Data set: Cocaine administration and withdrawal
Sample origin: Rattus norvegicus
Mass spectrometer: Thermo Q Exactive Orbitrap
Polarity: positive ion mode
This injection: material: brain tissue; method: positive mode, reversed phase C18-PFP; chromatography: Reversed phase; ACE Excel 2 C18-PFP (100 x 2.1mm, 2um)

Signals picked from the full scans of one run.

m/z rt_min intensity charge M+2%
647.7 2.92 1.2e5 - -
877.6 2.93 2.0e6 - -
641.8 2.93 1.4e5 - -
702.4 2.93 2.8e6 - -
585.5 2.93 7.0e5 1 -
648.6 2.93 1.7e5 - -
734.5 2.93 1.5e5 1 -
599.6 2.94 2.2e6 - -
432.3 2.94 4.2e5 1 -
799.0 2.95 1.2e6 - -
599.0 2.95 3.0e5 - -
724.0 2.95 1.7e5 - -
876.8 2.95 1.6e5 - -
479.9 2.95 4.3e5 1 -
638.5 2.95 3.3e5 1 18
511.1 2.95 1.4e5 - -
798.3 2.96 2.2e5 - -
724.7 2.96 1.5e5 - -
850.8 2.96 1.3e5 - -
546.4 2.97 2.4e5 - -
972.9 2.97 1.7e5 - -
682.9 2.97 6.2e5 1 7
708.6 2.97 2.2e5 1 -
531.9 2.97 1.3e5 - -
909.9 2.98 2.0e5 1 -
793.5 2.98 1.5e5 - -
595.4 2.99 3.7e5 - -
477.0 2.99 3.6e5 - -
214.1 2.99 2.0e5 1 -
596.1 2.99 2.6e6 - -
794.3 2.99 1.5e6 - -
590.3 2.99 3.6e5 - -
728.8 2.99 1.2e5 1 -
786.5 3.00 3.1e5 - -
729.2 3.00 1.3e5 1 -
743.9 3.01 2.5e5 - -
237.2 3.01 1.2e5 1 -
679.4 3.01 8.3e5 1 -
558.2 3.01 2.8e5 - -
543.7 3.01 2.7e5 - -
905.1 3.01 2.3e5 1 -
673.5 3.01 1.3e5 1 -
754.3 3.02 3.3e5 - -
603.7 3.02 2.6e5 1 -
959.1 3.03 3.9e5 - -
767.6 3.03 7.2e5 1 -
771.0 3.04 1.3e6 - -
617.0 3.04 3.4e5 1 -
639.8 3.04 3.3e5 - -
641.4 3.04 1.3e5 1 -
735.8 3.05 2.6e5 - -
736.4 3.06 4.2e5 1 -
591.7 3.06 2.1e5 - -
980.8 3.06 1.4e5 - -
476.3 3.06 3.4e5 1 7
770.4 3.06 2.1e5 - -
589.1 3.06 2.0e5 - -
702.3 3.08 1.4e5 - -
761.5 3.08 1.5e6 1 6
609.4 3.08 6.1e5 - -
760.7 3.08 1.5e5 - -
813.4 3.09 5.0e5 1 11
160.2 3.09 4.7e5 1 -
732.5 3.09 4.4e5 1 7
976.3 3.09 2.1e5 1 -
376.1 3.09 1.8e5 1 -
650.8 3.09 1.3e5 - -
586.2 3.10 1.9e5 - -
829.0 3.10 1.5e5 1 24
139.2 3.10 5.2e5 1 -
822.7 3.10 4.0e5 - -
170.9 3.10 1.3e5 - -
786.1 3.10 1.2e5 - -
234.1 3.11 2.4e6 1 2
217.1 3.11 1.4e6 1 3
810.6 3.11 3.0e5 - -
662.6 3.11 2.7e5 - -
449.8 3.11 1.9e5 - -
239.1 3.11 1.8e5 1 -
811.2 3.12 3.9e5 - -
649.3 3.12 2.4e5 - -
795.8 3.12 1.5e5 - -
757.9 3.12 1.6e6 - -
606.6 3.12 6.2e5 - -
751.9 3.12 1.8e5 - -
757.1 3.13 1.3e5 - -
752.4 3.14 2.5e5 - -
716.3 3.14 1.8e5 - -
720.1 3.15 2.3e5 - -
736.3 3.15 1.2e5 - -
959.5 3.16 1.3e5 - -
520.3 3.18 3.1e5 1 -
902.0 3.19 4.4e5 - -
722.0 3.19 3.9e5 - -
601.7 3.19 1.9e5 - -
785.4 3.19 1.4e5 1 19
588.0 3.19 1.2e5 - -
763.5 3.20 1.3e5 - -
599.4 3.21 1.5e5 1 8
762.8 3.21 1.3e5 1 -
719.1 3.21 5.3e5 - -
96.0 3.21 3.8e5 - -
145.2 3.21 1.3e5 - -
898.5 3.22 5.5e5 1 -
223.0 3.23 2.1e5 1 -
206.1 3.23 1.3e5 - -
192.1 3.26 1.5e5 1 -
186.1 3.26 2.3e5 - -
118.2 3.28 3.2e5 - -
564.3 3.28 2.2e5 1 7
753.1 3.30 1.2e5 1 9
151.2 3.30 1.6e6 1 -
150.2 3.31 1.9e5 - -
608.4 3.37 1.7e5 1 12
817.6 3.37 1.7e5 - -
313.2 3.37 1.2e5 - -
96.0 3.39 3.5e5 - -
204.1 3.40 3.8e5 - -
470.0 3.41 4.4e5 1 -
453.4 3.41 2.7e5 1 7
475.4 3.41 1.3e5 1 -
130.2 3.42 1.5e5 - -
652.4 3.44 1.4e5 1 -
182.2 3.45 2.0e6 1 -
737.9 3.45 1.6e5 1 -
383.9 3.45 1.5e5 1 -
359.7 3.45 1.3e5 - -
884.8 3.45 1.2e5 - -
198.0 3.46 9.0e6 - -
181.2 3.46 8.1e6 - -
199.0 3.46 2.3e6 1 -
180.3 3.46 1.3e6 - -
360.6 3.46 1.1e6 1 9
377.6 3.46 7.4e5 1 9
203.1 3.46 5.9e5 - -
382.9 3.46 2.7e5 - -
594.9 3.46 2.6e5 - -
596.9 3.46 2.4e5 1 29
737.0 3.46 1.7e5 - -
595.9 3.46 1.7e5 - -
594.0 3.46 1.7e5 - -
767.5 3.46 1.5e5 - -
135.2 3.47 3.3e5 - -
849.9 3.47 2.4e5 - -
376.6 3.47 1.8e5 - -
197.3 3.47 9.6e5 - -
238.1 3.47 1.2e5 - -
357.2 3.51 2.1e5 1 -
389.3 3.51 1.2e5 - -
95.6 3.54 2.0e5 - -
186.1 3.55 2.4e5 - -
853.1 3.58 1.2e5 1 -
379.3 3.59 2.4e5 1 -
813.2 3.59 1.2e5 1 -
401.3 3.65 2.7e5 - -
280.3 3.65 2.0e5 1 -
167.0 3.68 6.4e5 - -
168.1 3.68 2.0e5 - -
150.2 3.69 5.3e6 - -
151.2 3.69 1.3e6 1 -
300.0 3.69 2.7e5 1 -
298.2 3.69 1.8e5 - -
182.9 3.69 1.6e5 - -
172.1 3.69 1.5e5 - -
299.0 3.70 6.3e5 - -
181.9 3.70 5.0e5 - -
423.3 3.71 1.8e5 - -
96.0 3.72 2.7e5 - -
185.2 3.72 1.4e5 - -
180.1 3.73 6.7e5 - -
163.2 3.73 2.3e5 - -
852.4 3.75 1.6e5 - -
445.4 3.76 2.7e5 - -
243.1 3.78 3.5e5 1 -
171.2 3.78 2.1e6 1 -
340.9 3.78 2.2e5 1 -
467.4 3.81 3.0e5 1 -
857.5 3.81 1.3e5 1 -
320.0 3.85 4.1e5 1 7
302.1 3.85 3.4e5 - -
324.2 3.85 1.2e5 - -
319.0 3.85 7.1e5 - -
301.2 3.85 4.2e5 - -
602.9 3.85 4.0e5 - -
603.9 3.85 3.7e5 1 -
318.3 3.85 2.2e5 - -
602.0 3.85 1.6e5 - -
300.3 3.85 1.6e5 - -
303.2 3.85 1.4e5 1 -
489.4 3.86 2.5e5 1 -
511.4 3.90 2.3e5 1 13
147.0 3.90 1.6e5 - -
212.1 3.91 1.7e5 - -
96.0 3.94 4.4e5 - -
533.4 3.94 2.9e5 - -
220.1 3.94 1.6e5 1 -
366.3 3.97 7.8e5 1 4
555.5 3.98 2.2e5 1 -
577.5 4.02 1.7e5 1 -
957.6 4.03 1.3e5 1 28
599.5 4.06 1.7e5 - -
195.9 4.07 2.7e5 - -
212.0 4.08 5.1e5 - -
139.2 4.08 3.0e5 1 -
213.0 4.08 1.7e5 - -
195.2 4.09 2.1e5 - -
621.6 4.09 1.6e5 - -
846.6 4.10 2.3e5 1 -
840.8 4.11 1.4e5 - -
908.5 4.11 1.3e5 1 -
908.3 4.12 1.4e5 1 22
449.8 4.14 1.4e5 - -
95.6 4.17 2.1e5 - -
811.4 4.17 1.6e5 - -
464.4 4.17 1.4e5 1 24
96.8 4.18 2.5e6 1 -
939.1 4.18 1.4e5 1 -
934.0 4.18 1.3e5 - -
870.6 4.19 1.6e5 1 29
869.8 4.19 1.4e5 - -
933.1 4.20 2.0e5 - -
479.2 4.20 1.7e5 - -
864.8 4.20 1.4e5 - -
932.5 4.21 2.0e5 - -
493.8 4.22 1.8e5 - -
508.5 4.25 1.7e5 - -
972.1 4.27 5.2e5 1 13
966.4 4.27 4.0e5 1 -
977.1 4.27 2.6e5 1 -
979.3 4.27 2.6e5 - -
972.6 4.27 2.3e5 1 18
198.1 4.27 2.1e5 - -
985.0 4.27 1.4e5 1 -
988.1 4.27 1.2e5 1 -
977.6 4.28 5.0e5 1 24
979.0 4.28 1.5e5 1 -
537.9 4.30 2.1e5 - -
552.5 4.31 1.9e5 1 -
567.3 4.33 2.1e5 - -
582.0 4.35 1.4e5 - -
914.5 4.36 1.3e5 - -
909.3 4.37 3.4e5 - -
920.7 4.37 2.6e5 1 -
920.0 4.37 2.0e5 - -
596.6 4.37 1.7e5 - -
982.1 4.37 1.3e5 - -
976.9 4.37 1.3e5 1 -
909.0 4.38 2.4e5 - -
915.2 4.38 1.9e5 1 -
611.2 4.39 1.8e5 - -
95.7 4.45 2.3e5 - -
187.0 4.46 1.2e5 - -
242.0 4.47 1.6e6 1 6
225.2 4.47 6.3e5 - -
96.1 4.47 3.4e5 - -
256.5 4.47 3.4e5 - -
256.1 4.48 1.9e5 - -
256.9 4.48 1.3e5 - -
226.1 4.48 7.8e5 - -
209.2 4.48 2.9e5 - -
227.1 4.48 2.8e5 1 -
199.1 4.49 3.6e5 1 -
192.2 4.54 1.3e5 - -
408.3 4.56 2.1e5 1 8
223.1 4.60 1.4e5 1 -
256.0 4.69 4.6e5 1 7
95.8 4.69 3.2e5 - -
239.2 4.69 1.6e5 - -
158.2 4.71 6.4e5 1 -
95.3 4.71 1.8e5 - -
396.0 4.73 2.4e5 1 -
244.2 4.76 1.3e5 1 -
279.1 4.77 2.2e5 1 -
971.2 4.82 1.8e5 - -
225.2 4.84 4.6e5 1 -
374.9 4.90 1.8e5 - -
253.0 4.90 1.3e5 - -
95.9 4.93 2.8e5 - -
209.2 4.94 5.0e5 1 5
468.1 4.97 3.4e5 1 -
330.0 5.04 1.7e5 1 -
289.1 5.05 9.3e5 1 -
311.3 5.05 5.2e5 1 -
217.1 5.05 1.2e5 - -
306.2 5.06 5.9e6 1 2
288.3 5.06 2.0e5 - -
200.9 5.07 1.3e5 - -
196.8 5.07 1.2e5 - -
540.2 5.09 2.5e5 1 9
341.9 5.09 2.8e5 1 -
246.1 5.11 2.1e5 1 -
277.9 5.11 2.1e5 - -
283.2 5.11 1.5e5 - -
229.2 5.11 1.5e5 1 -
260.0 5.12 1.7e5 1 -
165.0 5.12 1.4e5 - -
324.4 5.14 9.4e5 1 5
323.5 5.14 1.7e5 - -
332.1 5.16 4.5e5 1 -
337.2 5.16 3.0e5 1 -
612.2 5.17 1.2e5 1 -
426.2 5.18 1.6e5 1 -
198.8 5.21 2.6e5 - -
361.1 5.23 3.3e6 1 3
461.4 5.23 1.3e5 1 -
378.2 5.23 1.3e7 1 3
383.4 5.23 1.7e6 1 3
360.5 5.23 4.4e5 - -
329.9 5.23 3.2e5 1 -
313.1 5.23 1.6e5 - -
301.2 5.23 1.4e5 - -
335.2 5.23 1.4e5 1 -
279.1 5.24 2.8e5 1 -
334.1 5.25 3.2e5 - -
339.3 5.25 1.5e5 - -
90.1 5.28 4.3e5 - -
102.2 5.28 4.0e5 - -
96.2 5.28 2.1e5 - -
200.8 5.28 1.3e5 - -
87.1 5.28 5.0e5 1 -
290.1 5.31 1.4e5 - -
206.2 5.31 1.3e5 - -
492.1 5.35 2.3e5 1 -
450.3 5.36 1.4e7 1 5
433.2 5.36 4.9e6 1 4
455.4 5.36 3.7e6 1 4
522.1 5.36 2.2e5 - -
533.4 5.36 1.2e5 - -
236.4 5.36 1.2e5 - -
254.1 5.37 1.2e5 - -
394.2 5.45 1.7e5 1 -
478.3 5.45 1.2e5 1 -
522.3 5.46 1.3e7 1 6
527.5 5.46 3.3e6 1 6
505.1 5.46 2.8e6 1 7
281.3 5.46 2.0e5 - -
564.1 5.46 1.9e5 1 29
280.3 5.46 1.3e5 - -
594.1 5.46 1.3e5 - -
370.3 5.47 3.0e5 1 -
375.4 5.47 1.2e5 - -
346.2 5.50 2.8e5 1 -
186.2 5.50 1.6e5 - -
496.4 5.52 1.8e5 1 -
396.1 5.53 5.2e5 1 -
401.4 5.53 1.9e5 1 14
577.2 5.54 1.4e6 1 7
594.4 5.55 1.1e7 1 7
599.6 5.55 2.5e6 1 7
372.2 5.55 5.6e5 1 -
480.3 5.55 3.2e5 1 11
576.5 5.55 1.9e5 - -
320.3 5.55 1.8e5 1 -
377.4 5.55 1.7e5 - -
636.2 5.55 1.4e5 1 -
308.5 5.55 1.3e5 - -
502.4 5.55 1.2e5 1 23
343.0 5.62 1.8e5 - -
666.3 5.63 3.9e6 1 10
671.6 5.63 1.4e6 1 11
649.2 5.63 4.6e5 1 12
353.4 5.64 1.6e5 1 -
348.1 5.64 2.4e5 1 -
322.2 5.65 1.9e5 1 11
327.3 5.65 1.3e5 1 -
374.1 5.68 1.2e6 1 5
734.7 5.68 4.1e5 1 16
379.4 5.68 4.1e5 1 -
357.2 5.68 1.8e5 1 -
337.2 5.69 1.4e5 1 -
738.4 5.72 1.0e6 1 11
378.3 5.72 3.6e5 - -
743.7 5.72 2.1e5 1 13
380.7 5.72 1.3e5 - -
898.5 5.81 1.3e5 1 -
810.4 5.82 2.2e5 1 15
414.4 5.82 1.6e5 - -
167.1 5.84 1.2e5 - -
371.1 5.84 2.3e5 1 -
369.4 5.84 2.2e5 - -
391.1 5.84 2.0e5 1 -
161.0 5.84 2.0e5 - -
413.3 5.84 1.6e5 - -
381.4 5.85 3.7e5 1 10
621.2 5.85 1.3e5 1 -
370.5 5.85 1.3e5 - -
738.9 5.86 4.0e5 1 -
388.1 5.86 1.9e5 1 23
359.2 5.86 1.8e5 1 -
375.5 5.86 1.7e5 - -
376.1 5.87 8.8e5 1 -
738.4 5.87 2.8e5 - -
417.4 5.93 7.0e5 1 -
807.9 5.93 1.7e6 1 -
411.6 5.93 1.3e6 - -
619.5 5.93 2.3e5 - -
603.7 5.93 1.5e5 1 -
495.6 5.93 1.3e5 - -
826.3 5.93 1.2e5 - -
395.1 5.94 1.1e7 1 4
